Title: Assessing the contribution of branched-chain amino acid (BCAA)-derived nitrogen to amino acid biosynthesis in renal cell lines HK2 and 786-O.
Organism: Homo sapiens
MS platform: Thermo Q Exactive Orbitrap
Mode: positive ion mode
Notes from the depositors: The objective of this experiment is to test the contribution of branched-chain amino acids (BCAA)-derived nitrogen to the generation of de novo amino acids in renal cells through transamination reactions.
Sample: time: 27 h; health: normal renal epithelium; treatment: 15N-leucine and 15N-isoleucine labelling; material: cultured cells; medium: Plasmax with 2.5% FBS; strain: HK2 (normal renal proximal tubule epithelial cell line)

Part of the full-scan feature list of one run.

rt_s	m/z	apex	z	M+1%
344	86.060	4.6e5	-	-
344	188.054	2.7e5	-	-
344	444.085	2.2e5	-	-
344	118.082	2.1e5	-	-
344	203.138	2.0e5	-	-
344	126.120	1.6e5	-	-
344	118.089	1.5e5	-	-
344	392.286	1.4e5	-	-
344	215.093	1.4e5	-	-
344	155.117	1.1e5	-	-
344	220.169	1.1e5	-	-
344	306.253	1.1e5	-	-
344	158.096	1.0e5	-	-
345	126.151	3.0e5	-	-
345	257.073	2.7e5	-	-
345	193.094	2.2e5	-	-
345	162.050	1.7e5	-	-
345	264.158	1.6e5	-	-
345	212.127	1.6e5	-	-
345	388.226	1.3e5	-	-
345	118.100	1.2e5	-	-
345	212.108	1.0e5	-	-
346	313.175	3.0e5	-	-
346	412.349	2.3e5	-	-
346	496.419	1.5e5	-	-
346	300.200	1.4e5	-	-
346	357.221	1.3e5	-	-
346	383.216	1.3e5	-	-
346	180.101	1.1e5	-	-
346	527.433	1.0e5	-	-
347	126.141	6.3e5	-	-
347	454.133	3.6e5	-	-
347	191.110	3.1e5	-	-
347	166.072	2.9e5	-	-
347	103.124	2.2e5	-	-
347	212.086	2.1e5	-	-
347	126.175	2.1e5	-	-
347	125.090	2.0e5	-	-
347	117.091	1.6e5	-	-
347	190.049	1.6e5	-	-
347	126.148	1.5e5	-	-
347	126.096	1.3e5	-	-
347	224.127	1.2e5	-	-
347	283.164	1.1e5	-	-
347	584.471	1.1e5	-	-
347	126.126	9.7e4	-	-
349	126.123	3.0e5	-	-
349	117.067	2.5e5	-	-
349	538.161	1.4e5	-	-
349	126.144	1.2e5	-	-
349	228.058	1.1e5	-	-
349	268.153	9.5e4	-	-
350	261.120	9.6e5	1	18
350	356.217	7.9e5	-	-
350	452.136	4.1e5	-	-
350	214.098	3.1e5	-	-
350	289.256	2.5e5	-	-
350	260.221	1.9e5	-	-
350	456.129	1.3e5	-	-
351	117.074	1.1e6	-	-
351	127.133	3.0e5	-	-
351	212.084	2.8e5	-	-
351	400.243	2.3e5	-	-
351	320.242	2.2e5	-	-
351	79.124	2.2e5	-	-
351	89.071	2.0e5	-	-
351	342.201	1.7e5	-	-
351	337.223	1.7e5	-	-
351	89.059	1.4e5	-	-
351	292.034	1.1e5	-	-
351	244.117	1.1e5	-	-
351	118.092	9.9e4	-	-
352	170.099	2.4e5	-	-
352	228.122	1.7e5	-	-
352	204.113	9.9e4	-	-
354	316.283	3.1e5	1	25
354	298.096	2.2e5	-	-
354	198.112	1.1e5	-	-
354	438.304	1.0e5	-	-
355	126.140	5.4e5	-	-
355	126.122	3.4e5	-	-
355	306.180	1.9e5	-	-
355	240.170	1.8e5	-	-
355	193.133	1.4e5	-	-
355	212.063	1.2e5	-	-
355	508.345	1.1e5	-	-
356	195.087	5.9e5	-	-
356	175.057	3.8e5	-	-
356	232.190	3.2e5	-	-
356	212.105	2.7e5	-	-
356	212.103	2.3e5	-	-
356	126.152	1.6e5	-	-
356	251.175	1.5e5	-	-
356	128.070	1.2e5	-	-
356	237.195	1.1e5	-	-
356	142.116	1.1e5	-	-
357	210.169	1.1e5	-	-
357	235.153	1.0e5	-	-
357	221.138	1.0e5	-	-
360	125.107	1.9e5	-	-
360	170.095	1.3e5	-	-
360	179.127	1.3e5	-	-
361	483.406	1.5e5	-	-
361	94.065	1.4e5	-	-
361	131.106	1.3e5	-	-
362	355.204	2.1e5	-	-
362	147.076	1.1e5	-	-
364	100.112	1.1e6	-	-
364	111.117	1.0e6	-	-
364	202.180	1.7e5	-	-
364	439.380	1.6e5	-	-
365	446.064	2.5e5	-	-
366	108.080	2.1e5	-	-
366	498.279	1.8e5	-	-
366	355.037	1.7e5	-	-
366	277.948	1.0e5	-	-
367	442.070	8.5e5	-	-
367	116.034	6.6e5	-	-
367	244.093	4.5e5	-	-
369	139.017	3.1e5	-	-
369	468.388	2.4e5	-	-
369	192.074	2.3e5	-	-
371	114.128	3.6e5	-	-
371	252.158	2.1e5	-	-
372	135.101	1.3e6	-	-
372	444.067	7.6e5	-	-
372	496.419	2.4e5	-	-
372	217.992	2.0e5	-	-
374	116.079	1.3e6	-	-
374	116.049	7.2e5	-	-
374	116.092	5.4e5	-	-
375	117.061	3.9e5	-	-
375	117.055	1.3e5	-	-
376	116.086	1.2e6	-	-
376	90.091	3.6e5	-	-
376	101.107	1.1e5	-	-
376	254.112	1.1e5	-	-
377	117.062	3.9e5	-	-
377	506.346	1.5e5	-	-
377	356.217	1.2e5	-	-
379	88.075	5.9e5	-	-
379	154.026	3.7e5	-	-
379	98.060	3.3e5	-	-
379	91.988	1.0e5	-	-
380	253.115	9.1e5	-	-
380	232.130	4.4e5	-	-
380	193.094	1.4e5	-	-
380	368.165	1.3e5	-	-
381	196.080	4.3e5	-	-
381	119.078	2.8e5	-	-
382	333.055	3.6e5	-	-
382	355.037	1.4e5	-	-
384	98.984	4.7e5	-	-
384	158.094	3.2e5	-	-
384	275.951	3.2e5	-	-
384	81.044	3.0e5	-	-
384	443.073	2.8e5	-	-
384	236.112	1.4e5	-	-
384	82.945	1.1e5	-	-
385	526.430	3.7e5	-	-
385	355.205	3.0e5	-	-
385	297.079	2.6e5	-	-
385	237.195	1.2e5	-	-
385	79.021	1.0e5	-	-
386	116.085	1.3e6	-	-
386	117.076	1.1e6	-	-
386	117.054	2.3e5	-	-
386	282.119	1.5e5	-	-
387	116.061	1.2e6	-	-
387	117.076	1.0e6	-	-
387	328.153	2.9e5	-	-
387	320.242	2.3e5	-	-
389	116.088	5.3e5	-	-
389	115.968	3.3e5	-	-
389	277.948	2.2e5	-	-
389	122.096	2.2e5	-	-
389	165.113	2.1e5	-	-
389	239.148	2.1e5	-	-
389	392.286	9.8e4	-	-
390	107.070	2.8e5	-	-
390	172.096	2.1e5	-	-
390	260.221	2.0e5	-	-
390	217.992	1.2e5	-	-
391	116.173	2.1e5	-	-
391	89.071	2.0e5	-	-
391	125.090	2.0e5	-	-
392	113.107	7.1e5	-	-
392	98.984	5.0e5	-	-
392	80.948	3.5e5	-	-
392	114.066	2.2e5	-	-
392	212.104	2.2e5	-	-
392	280.164	2.0e5	-	-
392	203.102	1.6e5	-	-
394	332.184	2.7e5	-	-
394	212.082	2.6e5	-	-
394	164.136	2.3e5	-	-
394	142.122	2.2e5	-	-
394	158.081	1.9e5	-	-
394	350.325	1.5e5	-	-
394	139.015	1.2e5	-	-
